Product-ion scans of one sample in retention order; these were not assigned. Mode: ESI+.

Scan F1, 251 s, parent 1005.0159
101.0712 = 2; 115.0865 = 3; 183.1501 = 6; 198.1240 = 8; 211.1448 = 13; 226.1194 = 38; 227.1227 = 4; 243.1456 = 3; 257.1251 = 6; 276.1342 = 7; 277.1191 = 5; 294.1464 = 7; 324.2300 = 15; 325.2323 = 2; 337.1520 = 5; 354.1773 = 25; 355.1794 = 4; 368.1590 = 3; 374.1721 = 7; 391.1982 = 100; 392.2013 = 23; 393.2027 = 4; 417.2327 = 4; 467.2612 = 3; 501.2455 = 4; 519.2553 = 5; 549.3409 = 4; 566.3625 = 3; 649.4044 = 3; 677.3969 = 28; 678.3987 = 12; 685.3318 = 2; 813.3906 = 3; 934.5014 = 2; 941.4438 = 6; 942.4463 = 3

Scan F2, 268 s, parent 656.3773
86.0968 = 5; 130.0652 = 6; 141.1028 = 17; 159.0921 = 3; 169.0977 = 43; 170.1011 = 3; 203.1394 = 8; 227.0814 = 4; 244.1089 = 25; 245.1131 = 3; 282.1819 = 4; 300.1924 = 100; 301.1954 = 17; 312.1735 = 2; 341.1635 = 2; 357.1929 = 4; 412.2005 = 2; 413.2761 = 2; 656.3750 = 5

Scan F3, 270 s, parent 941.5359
136.0761 = 52; 169.1341 = 19; 181.0977 = 36; 183.1499 = 12; 197.1294 = 19; 211.1446 = 20; 231.1711 = 22; 258.1092 = 14; 264.1354 = 7; 275.1032 = 18; 292.1298 = 96; 293.1329 = 16; 310.2130 = 12; 324.2293 = 11; 404.1459 = 8; 421.1724 = 67; 422.1753 = 15; 441.3075 = 33; 442.3102 = 8; 518.2244 = 8; 615.8703 = 11; 616.3735 = 8; 617.2927 = 14; 730.3767 = 25; 730.9527 = 19; 731.3785 = 10; 731.4537 = 14; 787.3981 = 10; 795.4724 = 7; 825.9531 = 18; 826.4546 = 17; 826.9558 = 8; 882.4940 = 15; 882.9965 = 16; 883.4967 = 9; 941.5358 = 100

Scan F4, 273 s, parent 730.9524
86.0972 = 14; 155.0817 = 5; 169.1341 = 100; 170.1379 = 9; 183.1509 = 18; 197.1294 = 61; 198.1317 = 10; 211.1444 = 14; 227.1760 = 3; 231.1708 = 18; 232.1738 = 4; 254.1538 = 5; 298.2144 = 7; 310.2130 = 19; 311.2137 = 3; 324.2269 = 7; 367.2328 = 9; 410.2529 = 4; 441.3054 = 9; 461.7772 = 3; 496.8057 = 4; 510.8055 = 14; 511.3041 = 9; 517.8114 = 3; 523.3368 = 4; 559.3312 = 21; 559.8309 = 19; 560.3307 = 6; 601.8780 = 7; 615.8752 = 20; 616.3755 = 14; 616.8751 = 6; 672.4084 = 7; 672.9131 = 11; 673.4136 = 3; 730.9505 = 21

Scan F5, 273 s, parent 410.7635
86.0968 = 100; 87.1005 = 8; 91.0531 = 5; 119.0473 = 6; 132.1012 = 11; 136.0759 = 63; 154.1580 = 7; 155.1180 = 7; 173.1292 = 8; 185.1651 = 72; 186.1675 = 12; 199.1805 = 7; 212.1005 = 5; 213.1605 = 50; 223.1083 = 5; 227.1786 = 9; 233.0914 = 12; 235.1426 = 8; 251.1060 = 14; 253.2282 = 6; 263.1386 = 11; 331.2018 = 6; 332.1606 = 11; 346.1771 = 10; 376.2228 = 8; 409.1814 = 7

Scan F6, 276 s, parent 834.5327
86.0967 = 17; 136.0754 = 13; 199.1817 = 46; 200.1841 = 6; 201.1237 = 6; 227.1761 = 88; 228.1779 = 8; 233.0921 = 5; 245.1872 = 16; 251.1042 = 14; 296.1984 = 10; 314.2079 = 19; 346.1775 = 64; 347.1807 = 12; 364.1877 = 26; 390.2381 = 26; 391.2429 = 6; 409.2823 = 15; 427.2928 = 7; 445.3043 = 5; 449.2768 = 15; 459.2611 = 100; 460.2637 = 26; 477.2718 = 63; 478.2729 = 22; 544.3518 = 10; 562.3597 = 17; 572.3423 = 72; 573.3479 = 27; 590.3540 = 48; 591.3599 = 14; 608.3677 = 6; 685.4271 = 6; 703.4364 = 27; 704.4390 = 12; 834.5298 = 15

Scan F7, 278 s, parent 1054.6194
120.0814 = 5; 199.1088 = 5; 217.1347 = 11; 227.1036 = 30; 245.1288 = 14; 247.1449 = 8; 265.1552 = 7; 292.1299 = 5; 316.1665 = 9; 318.1819 = 8; 326.1720 = 37; 327.1743 = 6; 415.2345 = 8; 471.2250 = 18; 472.2266 = 5; 473.2396 = 7; 491.2509 = 100; 492.2537 = 27; 493.2556 = 5; 534.3071 = 8; 562.3034 = 18; 563.3055 = 7; 570.2927 = 18; 571.2946 = 7; 638.3189 = 6; 641.3262 = 5; 647.3389 = 6; 735.3710 = 98; 736.3742 = 41; 737.3768 = 11; 788.3961 = 8; 806.4072 = 25; 807.4116 = 12; 887.4670 = 17; 888.4674 = 10; 1052.5437 = 79

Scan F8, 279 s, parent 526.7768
103.0543 = 3; 120.0811 = 100; 121.0845 = 8; 141.1026 = 10; 166.0866 = 36; 167.0903 = 6; 169.0977 = 18; 199.1083 = 22; 201.1239 = 4; 217.1344 = 45; 218.1369 = 6; 219.1497 = 37; 220.1527 = 5; 227.1033 = 51; 228.1074 = 6; 245.1293 = 34; 246.1326 = 7; 247.1451 = 21; 248.1468 = 4; 265.1546 = 8; 288.1707 = 4; 296.1603 = 4; 298.1550 = 3; 298.1726 = 3; 300.1707 = 3; 316.1663 = 11; 318.1820 = 8; 326.1715 = 13; 374.1718 = 7; 415.2346 = 6; 420.2285 = 4; 443.2296 = 4; 471.2245 = 12; 472.2255 = 4; 473.2397 = 4; 491.2521 = 4

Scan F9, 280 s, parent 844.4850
86.0961 = 5; 110.0722 = 7; 183.1496 = 43; 184.1529 = 4; 187.1447 = 88; 188.1474 = 11; 211.1445 = 46; 212.1460 = 4; 215.1395 = 48; 216.1436 = 6; 217.0815 = 6; 245.1874 = 14; 251.1514 = 5; 316.1502 = 4; 316.1890 = 7; 342.2392 = 100; 343.2434 = 20; 413.2048 = 7; 431.2145 = 13; 455.3258 = 4; 461.2915 = 5; 494.2339 = 5; 502.2868 = 5; 530.2820 = 6; 552.3743 = 9; 583.3209 = 4; 607.3162 = 7; 608.3222 = 4; 665.4581 = 4; 673.8733 = 6; 674.3686 = 4; 722.3955 = 4; 779.4374 = 5; 802.5169 = 4; 821.4163 = 5; 844.4839 = 8

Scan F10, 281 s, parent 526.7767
120.0812 = 100; 121.0848 = 13; 141.1027 = 9; 166.0868 = 35; 167.0915 = 5; 169.0973 = 18; 199.1085 = 24; 217.1341 = 47; 218.1374 = 7; 219.1499 = 34; 220.1531 = 5; 227.1030 = 50; 228.1070 = 7; 245.1290 = 33; 246.1308 = 5; 247.1443 = 21; 248.1487 = 4; 265.1546 = 7; 280.1679 = 3; 288.1724 = 4; 296.1595 = 3; 298.1575 = 4; 300.1723 = 3; 316.1660 = 8; 318.1818 = 8; 326.1716 = 12; 327.1748 = 3; 342.1820 = 3; 349.1887 = 3; 374.1710 = 9; 415.2370 = 7; 420.2257 = 3; 471.2256 = 8; 472.2295 = 3; 473.2387 = 4; 491.2551 = 3

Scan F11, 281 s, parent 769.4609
86.0969 = 4; 130.0652 = 3; 141.1024 = 11; 159.0926 = 3; 169.0980 = 54; 170.1012 = 4; 185.1291 = 6; 244.1089 = 22; 245.1112 = 3; 245.1866 = 21; 246.1902 = 2; 254.1869 = 3; 282.1824 = 41; 283.1859 = 6; 300.1920 = 3; 312.1692 = 3; 316.2242 = 5; 339.2031 = 3; 341.1628 = 2; 357.1928 = 7; 367.2713 = 2; 395.2663 = 3; 412.1980 = 6; 413.2763 = 100; 414.2794 = 23; 415.2807 = 3; 452.2882 = 3; 454.2457 = 2; 497.2871 = 5; 525.2823 = 14; 526.2864 = 4; 526.3590 = 4; 610.3693 = 4; 638.3674 = 12; 639.3688 = 5; 769.4589 = 23

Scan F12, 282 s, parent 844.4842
86.0966 = 13; 101.0741 = 5; 183.1501 = 38; 187.1450 = 81; 188.1457 = 8; 211.1441 = 46; 212.1452 = 5; 215.1402 = 32; 223.1539 = 5; 226.1141 = 6; 227.1036 = 11; 245.1855 = 7; 311.0778 = 13; 316.1252 = 8; 316.1907 = 6; 333.0666 = 7; 342.1777 = 5; 342.2388 = 100; 343.1684 = 5; 343.2431 = 16; 357.2173 = 6; 413.2743 = 7; 431.2171 = 9; 453.2466 = 7; 455.2690 = 6; 502.2839 = 5; 512.2712 = 7; 530.2830 = 7; 532.2383 = 7; 552.3779 = 6; 553.3842 = 6; 583.3176 = 5; 607.3189 = 5; 708.3315 = 5; 779.4345 = 5; 844.4756 = 5

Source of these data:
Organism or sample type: Kyphosus
Acquired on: maXis
Run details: material: gut digesta; gut section: stomach; method: polar C18, ESI positive, DDA, maXis HD; extract: 50% MeOH/H2O
Project: Fishgut Samples from Kona June 2019
Keywords: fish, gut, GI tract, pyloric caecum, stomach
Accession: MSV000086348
